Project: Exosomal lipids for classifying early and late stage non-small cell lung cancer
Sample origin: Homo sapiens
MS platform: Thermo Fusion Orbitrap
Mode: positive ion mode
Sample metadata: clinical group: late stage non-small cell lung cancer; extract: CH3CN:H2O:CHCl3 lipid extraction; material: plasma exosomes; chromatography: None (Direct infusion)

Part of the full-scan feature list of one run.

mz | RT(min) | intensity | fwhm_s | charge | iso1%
895.715 | 0.96 | 4.1e5 | 22 | - | -
675.677 | 1.14 | 8.5e6 | 48 | 1 | 42
284.295 | 1.14 | 1.6e6 | 75 | 1 | 15
256.263 | 1.14 | 1.3e6 | 92 | 1 | 13
321.315 | 1.14 | 1.1e6 | 75 | 1 | 21
810.601 | 1.14 | 9.8e5 | 75 | - | -
366.373 | 1.14 | 7.9e5 | 75 | - | -
340.357 | 1.14 | 6.5e5 | 102 | 1 | 20
647.645 | 1.14 | 5.3e5 | 43 | 1 | 40
986.926 | 1.14 | 5.0e5 | 59 | 1 | 75
619.614 | 1.14 | 4.8e5 | 38 | 1 | 36
312.326 | 1.14 | 4.3e5 | 70 | - | -
1000.788 | 1.14 | 3.7e5 | 102 | 1 | 69
723.661 | 1.14 | 3.6e5 | 54 | 1 | 42
593.598 | 1.14 | 3.4e5 | 43 | 1 | 35
332.292 | 1.14 | 3.4e5 | 97 | - | -
621.629 | 1.14 | 3.2e5 | 38 | 1 | 42
745.643 | 1.14 | 2.9e5 | 86 | 1 | 54
995.986 | 1.14 | 2.7e5 | 48 | 1 | 68
669.627 | 1.14 | 2.6e5 | 65 | 1 | 45
304.261 | 1.14 | 2.4e5 | 97 | - | -
673.661 | 1.14 | 2.2e5 | 48 | - | -
358.308 | 1.14 | 2.0e5 | 97 | - | -
376.319 | 1.14 | 1.9e5 | 75 | - | -
1034.992 | 1.14 | 1.8e5 | 43 | 1 | 58
652.588 | 1.14 | 1.5e5 | 48 | - | -
303.305 | 1.14 | 1.5e5 | 70 | - | -
352.321 | 1.14 | 1.4e5 | 102 | - | -
1024.882 | 1.14 | 1.3e5 | 86 | - | -
962.926 | 1.14 | 1.1e5 | 27 | - | -
725.690 | 1.14 | 9.8e4 | 65 | - | -
695.643 | 1.14 | 9.6e4 | 38 | - | -
1217.076 | 1.14 | 8.1e4 | 102 | - | -
699.674 | 1.14 | 8.0e4 | 38 | - | -
362.339 | 1.14 | 6.9e4 | 81 | - | -
338.342 | 1.23 | 4.4e7 | 27 | 1 | 0
339.345 | 1.23 | 1.1e7 | 81 | 1 | 12
360.324 | 1.23 | 8.9e6 | 108 | 1 | 25
697.658 | 1.23 | 3.1e6 | 54 | 1 | 52
376.298 | 1.23 | 2.2e6 | 81 | 1 | 24
310.310 | 1.23 | 1.8e6 | 81 | 1 | 23
282.279 | 1.23 | 1.4e6 | 75 | 1 | 19
355.368 | 1.23 | 1.4e6 | 92 | 1 | 28
336.326 | 1.23 | 9.9e5 | 113 | 1 | 23
713.632 | 1.23 | 3.4e5 | 54 | 1 | 58
641.596 | 1.23 | 2.3e5 | 43 | 1 | 44
643.611 | 1.23 | 1.8e5 | 43 | 1 | 49
1022.770 | 1.23 | 1.7e5 | 81 | 1 | 66
703.708 | 1.23 | 1.7e5 | 43 | 1 | 59
306.277 | 1.23 | 1.5e5 | 86 | - | -
615.580 | 1.23 | 1.3e5 | 65 | - | -
415.317 | 1.23 | 1.2e5 | 81 | - | -
334.310 | 1.23 | 1.0e5 | 108 | - | -
383.400 | 1.23 | 9.4e4 | 86 | - | -
674.569 | 1.23 | 8.2e4 | 86 | - | -
328.205 | 1.23 | 6.4e4 | 81 | - | -
338.338 | 1.32 | 2.1e5 | 32 | - | -
354.337 | 1.32 | 1.9e5 | 135 | - | -
411.431 | 1.32 | 1.8e5 | 102 | - | -
278.245 | 1.32 | 1.0e5 | 97 | - | -
397.390 | 1.32 | 9.3e4 | 43 | - | -
1010.916 | 1.32 | 9.1e4 | 97 | 1 | 82
348.266 | 1.32 | 7.4e4 | 59 | - | -
240.232 | 1.32 | 6.9e4 | 43 | - | -
353.209 | 1.32 | 5.9e4 | 48 | - | -
368.425 | 1.41 | 2.0e6 | 113 | 1 | 27
895.715 | 1.41 | 3.9e5 | 22 | - | -
340.394 | 1.41 | 2.7e5 | 102 | 1 | 28
369.384 | 1.41 | 1.9e5 | 97 | - | -
280.263 | 1.41 | 1.8e5 | 113 | - | -
367.376 | 1.41 | 1.6e5 | 75 | - | -
1025.885 | 1.41 | 9.0e4 | 92 | - | -
1215.062 | 1.41 | 7.8e4 | 59 | - | -
397.415 | 1.41 | 6.3e4 | 38 | - | -
1009.911 | 1.50 | 2.3e5 | 108 | 1 | 42
400.378 | 1.50 | 2.2e5 | 97 | - | -
638.608 | 1.50 | 1.5e5 | 108 | - | -
681.420 | 1.50 | 1.5e5 | 92 | - | -
420.356 | 1.50 | 9.3e4 | 75 | - | -
1218.079 | 1.50 | 7.5e4 | 38 | - | -
313.329 | 1.50 | 7.5e4 | 43 | - | -
333.296 | 1.50 | 6.4e4 | 59 | - | -
398.374 | 1.59 | 3.1e5 | 81 | 1 | 23
897.731 | 1.59 | 1.8e5 | 161 | - | -
372.347 | 1.59 | 1.2e5 | 118 | - | -
549.507 | 1.59 | 9.6e4 | 108 | - | -
284.331 | 1.59 | 5.2e4 | 48 | - | -
666.639 | 1.68 | 1.4e5 | 124 | 1 | 44
852.794 | 1.68 | 6.3e4 | 38 | - | -
689.563 | 1.77 | 8.0e4 | 86 | - | -
304.248 | 1.77 | 6.6e4 | 43 | - | -
338.342 | 1.86 | 3.3e7 | 70 | - | -
895.715 | 1.86 | 3.7e5 | 54 | - | -
343.295 | 1.86 | 8.3e4 | 113 | - | -
425.286 | 1.86 | 7.1e4 | 188 | - | -
372.101 | 1.86 | 5.8e4 | 86 | - | -
592.390 | 1.95 | 6.0e4 | 38 | - | -
610.577 | 2.04 | 7.7e4 | 48 | - | -
639.612 | 2.04 | 7.1e4 | 86 | - | -
761.580 | 2.13 | 7.2e4 | 48 | - | -
